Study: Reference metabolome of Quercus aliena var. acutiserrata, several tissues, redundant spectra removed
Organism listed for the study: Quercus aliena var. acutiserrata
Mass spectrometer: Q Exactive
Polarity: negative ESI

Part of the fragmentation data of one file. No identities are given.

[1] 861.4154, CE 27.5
  60.993 169
  61.988 30
  88.004 13
  88.988 1000
  89.024 41
  89.992 13
  209.119 12

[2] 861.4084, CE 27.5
  61.988 76
  71.014 68
  71.050 22
  73.030 21
  85.030 20
  87.009 17
  89.024 41
  101.024 35
  113.025 26
  116.929 25
  121.030 15
  125.025 27
  150.033 46
  165.055 56
  195.067 18
  197.022 30
  207.103 30
  209.118 71
  300.999 28
  327.108 30
  421.311 20
  439.321 101
  440.323 22
  455.317 18
  457.333 23
  471.311 18
  483.313 87
  484.316 17
  501.322 1000
  502.325 181
  543.335 52
  663.376 554
  664.378 114
  681.378 16
  699.349 17
  861.408 704

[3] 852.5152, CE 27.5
  61.988 1000

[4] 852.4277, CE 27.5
  61.988 1000
  71.014 12
  209.118 26
  210.122 10
  211.134 23

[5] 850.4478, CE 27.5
  61.988 1000

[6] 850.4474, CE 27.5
  61.988 1000
  71.014 19
  209.118 22

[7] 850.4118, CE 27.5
  61.988 1000

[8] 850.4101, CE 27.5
  61.988 1000
  96.960 10
  209.119 10

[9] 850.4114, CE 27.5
  61.988 1000

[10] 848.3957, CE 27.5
  61.988 1000
  96.960 18

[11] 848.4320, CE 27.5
  61.988 1000
  71.014 10
  209.118 12

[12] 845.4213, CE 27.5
  60.993 174
  61.988 19
  88.004 17
  88.988 1000
  89.024 62
  145.030 21
  209.118 17
  309.208 10

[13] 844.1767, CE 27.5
  61.988 1000
  63.024 10
  93.035 15
  107.014 22
  117.035 72
  119.050 25
  145.030 274
  146.033 11
  151.004 28
  159.046 12
  163.040 21
  169.014 10
  185.061 12
  187.040 26
  211.041 13
  213.055 12
  227.035 46
  229.051 56
  239.036 10
  255.030 95
  256.035 18
  257.046 42
  283.025 23
  284.033 72
  285.040 806
  286.044 61
  495.130 107
  496.135 12
  617.135 12
  635.142 36
  781.180 152
  782.183 38

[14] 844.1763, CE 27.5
  59.014 12
  61.988 1000
  71.014 10
  107.014 14
  117.035 49
  119.050 28
  145.030 203
  146.033 10
  151.004 18
  163.040 27
  169.014 10
  185.061 12
  187.040 12
  211.040 11
  227.035 32
  229.051 43
  255.030 68
  256.036 10
  257.045 30
  283.025 17
  284.033 68
  285.040 473
  286.044 34
  466.030 18
  466.528 11
  495.129 56
  617.133 14
  635.142 39
  781.180 154
  782.184 42

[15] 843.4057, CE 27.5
  60.993 179
  61.988 14
  88.004 20
  88.988 1000
  89.025 73
  209.118 11

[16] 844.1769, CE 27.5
  61.988 777
  65.003 11
  83.014 15
  93.035 15
  107.014 24
  117.035 101
  119.050 33
  145.030 350
  146.033 14
  151.004 45
  159.045 13
  163.004 16
  163.040 30
  169.015 17
  185.061 19
  187.040 28
  211.040 20
  213.055 12
  227.035 60
  229.050 73
  239.035 12
  241.050 12
  255.030 113
  256.036 21
  257.045 50
  283.025 26
  284.032 85
  285.040 1000
  286.044 78
  495.129 123
  496.134 18
  517.318 27
  617.128 19
  635.142 41
  781.179 177
  782.182 52

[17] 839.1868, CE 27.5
  61.988 162
  65.003 52
  83.014 29
  107.014 100
  109.030 42
  117.035 60
  119.050 53
  121.030 74
  145.030 162
  151.004 320
  163.004 61
  163.040 36
  169.014 32
  178.999 157
  199.040 38
  211.039 30
  227.035 72
  243.030 140
  245.044 28
  254.023 31
  255.030 372
  256.034 35
  271.025 810
  272.029 74
  283.024 37
  284.033 34
  285.040 46
  299.020 133
  300.027 1000
  301.035 950
  302.039 61
  447.072 42
  547.108 103
  693.148 460
  694.152 94
  839.187 243

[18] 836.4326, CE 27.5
  61.988 1000

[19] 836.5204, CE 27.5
  61.988 1000

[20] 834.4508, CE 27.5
  61.988 1000
  78.919 10
  80.965 11

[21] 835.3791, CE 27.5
  59.014 30
  61.988 1000
  71.014 135
  78.919 41
  78.986 21
  79.957 234
  80.965 287
  85.029 19
  87.009 17
  89.025 24
  94.981 64
  97.030 15
  101.025 27
  122.976 17
  125.025 21
  134.976 22
  148.992 21
  152.987 25
  164.987 45
  171.103 15
  199.135 15
  206.997 25
  207.103 32
  209.118 62
  211.134 69
  225.008 103
  225.113 32
  227.129 31
  341.055 18
  397.135 35
  425.148 20
  509.171 19
  707.298 24
  749.309 84
  817.376 51
  835.383 191

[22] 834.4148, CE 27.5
  61.988 1000

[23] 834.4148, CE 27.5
  61.988 1000
  71.014 17
  79.957 23
  80.965 27
  209.119 13
  211.134 10

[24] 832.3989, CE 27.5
  61.988 1000

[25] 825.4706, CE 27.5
  59.014 14
  61.988 20
  63.962 21
  71.014 114
  73.029 19
  78.959 18
  78.986 83
  79.957 214
  80.965 1000
  83.014 11
  85.029 39
  87.009 30
  94.981 222
  96.960 15
  97.029 21
  101.024 34
  106.981 50
  122.976 87
  125.025 43
  134.976 61
  136.991 16
  148.991 88
  152.987 78
  164.987 162
  171.103 14
  206.997 46
  209.119 22
  225.008 261
  255.234 19
  453.145 16
  541.190 17
  709.387 184
  710.391 35
  765.416 34
  781.410 13
  825.462 692

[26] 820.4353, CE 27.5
  61.988 1000
  80.965 12
  465.522 14

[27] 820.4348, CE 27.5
  61.988 1000
  80.965 32

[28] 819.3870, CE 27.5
  61.988 1000
  71.014 21
  78.986 10
  79.957 28
  80.965 134
  94.981 30
  134.976 10
  148.992 11
  152.986 10
  164.986 22
  209.119 21
  211.134 15
  225.007 38
  819.386 125

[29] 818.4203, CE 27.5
  61.988 1000
  80.965 11

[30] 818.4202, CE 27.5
  61.988 1000
